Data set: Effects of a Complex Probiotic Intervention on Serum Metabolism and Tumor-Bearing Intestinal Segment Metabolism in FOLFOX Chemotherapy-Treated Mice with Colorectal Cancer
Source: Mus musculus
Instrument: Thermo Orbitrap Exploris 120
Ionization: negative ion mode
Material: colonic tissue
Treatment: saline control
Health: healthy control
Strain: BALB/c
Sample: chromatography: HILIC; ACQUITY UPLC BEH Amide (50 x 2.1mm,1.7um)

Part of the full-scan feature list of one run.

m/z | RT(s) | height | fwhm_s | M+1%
686.808 | 182 | 5.4e6 | 5 | 31
506.886 | 182 | 4.6e6 | 5 | 12
784.785 | 182 | 4.0e6 | 4 | 41
744.850 | 182 | 3.8e6 | 3 | 20
310.933 | 182 | 3.5e6 | 5 | 5
882.761 | 182 | 2.3e6 | 3 | 38
142.975 | 182 | 2.3e6 | 5 | -
588.832 | 183 | 2.8e6 | 8 | 12
392.878 | 185 | 3.1e6 | 11 | 9
490.855 | 185 | 2.3e6 | 11 | 11
294.902 | 185 | 2.7e6 | 11 | 6
350.868 | 188 | 1.9e6 | 9 | 7
228.027 | 191 | 3.1e6 | 5 | 6
196.001 | 193 | 2.5e6 | 5 | 5
193.985 | 195 | 1.1e7 | 3 | 4
88.040 | 196 | 4.3e6 | 3 | -
108.012 | 197 | 7.0e6 | 3 | -
187.097 | 197 | 2.9e6 | 3 | -
192.989 | 197 | 2.7e6 | 2 | -
190.015 | 197 | 2.4e6 | 3 | -
146.965 | 198 | 5.4e6 | 3 | -
142.020 | 198 | 4.0e6 | 2 | -
88.040 | 198 | 4.9e7 | 5 | 3
245.042 | 198 | 2.8e7 | 3 | 6
170.043 | 199 | 9.0e6 | 3 | 5
416.051 | 199 | 3.0e6 | 3 | 13
334.048 | 199 | 2.9e6 | 3 | -
614.984 | 199 | 2.0e6 | 13 | -
680.955 | 199 | 1.9e6 | 13 | 14
141.016 | 200 | 3.7e8 | 5 | 4
387.024 | 200 | 7.8e7 | 3 | 11
305.021 | 200 | 7.6e7 | 3 | 9
223.019 | 200 | 5.0e7 | 4 | 6
469.027 | 200 | 3.7e7 | 3 | 13
551.030 | 200 | 1.5e7 | 3 | 17
345.014 | 200 | 9.0e6 | 7 | 11
574.991 | 200 | 7.2e6 | 9 | 13
633.033 | 200 | 7.2e6 | 3 | 17
427.017 | 200 | 7.0e6 | 6 | 13
656.994 | 200 | 5.8e6 | 5 | 15
492.988 | 200 | 5.8e6 | 11 | 13
509.019 | 200 | 4.9e6 | 5 | 14
410.986 | 200 | 4.5e6 | 13 | -
263.011 | 200 | 3.7e6 | 7 | 8
181.009 | 200 | 3.5e6 | 9 | 4
738.996 | 200 | 3.1e6 | 4 | 16
127.001 | 200 | 2.5e6 | 5 | -
715.035 | 200 | 2.5e6 | 3 | 18
212.064 | 200 | 2.1e7 | 3 | 6
130.062 | 200 | 1.6e7 | 3 | -
376.070 | 200 | 8.0e6 | 3 | 10
458.072 | 200 | 7.0e6 | 3 | 13
294.067 | 200 | 6.3e6 | 3 | 8
200.053 | 200 | 4.1e6 | 3 | 5
540.075 | 200 | 4.1e6 | 3 | 17
263.096 | 200 | 4.0e6 | 3 | 13
283.112 | 200 | 3.5e6 | 3 | -
143.991 | 200 | 2.8e6 | 5 | -
215.039 | 200 | 2.7e6 | 3 | -
622.078 | 200 | 2.5e6 | 3 | 21
480.054 | 200 | 2.2e6 | 3 | -
728.042 | 200 | 2.0e6 | 3 | -
646.039 | 200 | 2.0e6 | 3 | -
213.016 | 201 | 3.2e7 | 3 | 6
331.042 | 201 | 5.2e6 | 3 | 10
231.026 | 201 | 4.3e6 | 3 | 7
195.050 | 201 | 2.2e6 | 3 | -
118.050 | 202 | 3.0e7 | 3 | 4
286.032 | 202 | 8.7e6 | 3 | 8
180.990 | 202 | 6.7e6 | 4 | 3
99.006 | 202 | 4.5e6 | 7 | 4
203.028 | 202 | 3.3e6 | 3 | -
254.006 | 202 | 2.2e6 | 4 | -
74.024 | 202 | 2.0e6 | 3 | -
99.006 | 204 | 4.8e6 | 7 | -
328.983 | 204 | 2.4e6 | 15 | -
246.980 | 204 | 2.2e6 | 16 | -
165.019 | 206 | 1.4e7 | 3 | 9
74.024 | 208 | 5.4e6 | 4 | 2
146.965 | 210 | 7.9e6 | 16 | -
150.030 | 210 | 2.5e6 | 3 | -
308.097 | 212 | 2.1e6 | 3 | 12
230.039 | 213 | 4.3e6 | 4 | 6
227.064 | 213 | 2.9e6 | 3 | 8
115.003 | 214 | 1.8e7 | 3 | 4
71.014 | 214 | 2.8e6 | 3 | -
189.012 | 214 | 2.8e6 | 5 | 3
197.033 | 216 | 2.0e6 | 3 | -
121.044 | 218 | 1.5e7 | 3 | 4
121.032 | 218 | 4.5e6 | 3 | -
73.029 | 219 | 2.0e6 | 3 | -
182.021 | 220 | 2.1e7 | 3 | 4
242.051 | 220 | 5.6e6 | 3 | -
131.046 | 220 | 3.9e6 | 5 | 4
200.032 | 220 | 2.4e6 | 5 | -
325.124 | 220 | 2.2e6 | 3 | 12
239.076 | 220 | 3.2e7 | 3 | 9
179.055 | 220 | 3.0e7 | 3 | 7
117.019 | 220 | 2.9e7 | 4 | 4
121.032 | 220 | 1.2e7 | 3 | -
